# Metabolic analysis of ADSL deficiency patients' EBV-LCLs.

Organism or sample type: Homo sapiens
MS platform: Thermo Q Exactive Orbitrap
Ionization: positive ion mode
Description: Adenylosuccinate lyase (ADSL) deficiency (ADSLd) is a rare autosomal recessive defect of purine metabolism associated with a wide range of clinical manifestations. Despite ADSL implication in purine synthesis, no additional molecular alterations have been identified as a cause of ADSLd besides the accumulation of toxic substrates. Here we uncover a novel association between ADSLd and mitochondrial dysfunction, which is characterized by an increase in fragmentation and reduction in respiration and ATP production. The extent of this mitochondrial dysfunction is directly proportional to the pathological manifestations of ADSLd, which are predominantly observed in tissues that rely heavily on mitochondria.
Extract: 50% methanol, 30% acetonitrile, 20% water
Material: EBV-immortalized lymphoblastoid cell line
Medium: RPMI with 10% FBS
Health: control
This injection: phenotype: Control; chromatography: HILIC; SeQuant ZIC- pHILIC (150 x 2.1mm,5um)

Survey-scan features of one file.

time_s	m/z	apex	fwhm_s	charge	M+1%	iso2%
544	229.118	1.6e5	84	-	-	-
544	126.091	1.0e5	25	-	-	-
544	331.153	8.2e4	11	-	-	-
544	121.063	8.1e4	6	-	-	-
545	74.060	8.0e5	13	-	-	-
545	191.111	3.0e5	159	-	-	-
545	161.092	2.8e5	21	-	-	-
545	212.103	2.6e5	28	-	-	-
545	253.180	2.1e5	176	-	-	-
545	274.092	1.5e5	16	-	-	-
545	212.178	1.2e5	13	-	-	-
545	120.070	1.2e5	11	-	-	-
545	120.091	8.7e4	9	-	-	-
545	348.029	8.3e4	25	-	-	-
545	251.054	8.2e4	23	-	-	-
545	87.092	7.9e4	57	-	-	-
546	212.128	3.0e5	10	-	-	-
546	211.012	2.3e5	29	-	-	-
546	310.113	2.1e5	14	-	-	-
546	178.071	1.4e5	24	-	-	-
546	110.060	1.3e5	110	-	-	-
546	120.102	1.3e5	25	-	-	-
546	174.112	1.3e5	90	-	-	-
546	231.097	1.2e5	15	-	-	-
546	215.103	1.2e5	59	-	-	-
546	97.076	9.9e4	9	-	-	-
546	120.080	9.6e4	10	-	-	-
546	458.022	9.0e4	5	-	-	-
546	232.040	8.8e4	15	-	-	-
546	297.148	8.1e4	19	-	-	-
547	441.997	1.7e5	20	-	-	-
547	233.063	1.6e5	11	-	-	-
547	126.017	1.5e5	8	-	-	-
547	316.162	1.2e5	25	-	-	-
547	196.097	1.1e5	91	-	-	-
547	225.123	1.0e5	30	-	-	-
547	172.133	9.4e4	45	-	-	-
547	208.119	8.3e4	15	-	-	-
549	245.080	1.7e5	13	-	-	-
549	178.107	1.2e5	6	-	-	-
549	215.023	9.0e4	14	-	-	-
549	413.119	7.8e4	15	-	-	-
549	273.134	7.8e4	14	-	-	-
550	212.087	4.1e5	42	-	-	-
550	382.200	1.9e5	23	-	-	-
550	212.062	1.7e5	54	-	-	-
550	780.633	1.2e5	46	-	-	-
550	402.128	1.1e5	21	-	-	-
550	217.118	1.0e5	43	-	-	-
550	184.097	1.0e5	33	-	-	-
550	236.113	9.8e4	24	-	-	-
550	212.012	9.7e4	15	-	-	-
550	171.120	9.7e4	18	-	-	-
551	145.097	2.7e5	142	-	-	-
551	148.080	1.2e5	10	-	-	-
551	104.067	8.8e4	45	-	-	-
551	100.039	8.7e4	70	-	-	-
551	125.984	8.6e4	9	-	-	-
551	212.076	8.3e4	16	-	-	-
551	162.076	8.0e4	31	-	-	-
552	398.033	5.3e5	15	-	-	-
552	189.030	3.5e5	19	-	-	-
552	570.179	2.3e5	20	-	-	-
552	795.058	1.3e5	10	-	-	-
552	670.044	1.3e5	11	-	-	-
552	246.133	1.1e5	86	-	-	-
552	172.110	1.1e5	20	-	-	-
552	401.195	1.0e5	18	-	-	-
552	214.117	8.9e4	19	-	-	-
552	150.000	8.9e4	18	-	-	-
552	588.993	8.8e4	13	-	-	-
552	839.021	8.6e4	7	-	-	-
554	523.048	3.2e5	12	-	-	-
554	359.092	2.4e5	18	-	-	-
554	773.076	2.0e5	9	-	-	-
554	246.022	1.2e5	7	-	-	-
554	168.069	1.0e5	57	-	-	-
554	401.247	8.5e4	27	-	-	-
555	315.158	8.6e5	34	-	-	-
555	217.107	7.4e5	209	-	-	-
555	330.008	4.8e5	193	-	-	-
555	212.085	4.5e5	62	-	-	-
555	194.118	4.1e5	156	-	-	-
555	127.021	3.8e5	14	-	-	-
555	108.011	3.6e5	14	-	-	-
555	484.106	3.1e5	15	-	-	-
555	152.047	2.7e5	115	-	-	-
555	139.050	2.6e5	17	-	-	-
555	208.108	2.3e5	175	-	-	-
555	212.065	2.3e5	18	-	-	-
555	172.097	2.1e5	173	-	-	-
555	170.081	1.9e5	87	-	-	-
555	141.066	1.8e5	25	-	-	-
555	253.032	1.6e5	10	-	-	-
555	376.051	1.6e5	9	-	-	-
555	213.123	1.5e5	110	-	-	-
555	130.050	1.4e5	10	-	-	-
555	273.018	1.3e5	18	-	-	-
555	200.128	1.3e5	62	-	-	-
555	186.113	1.2e5	17	-	-	-
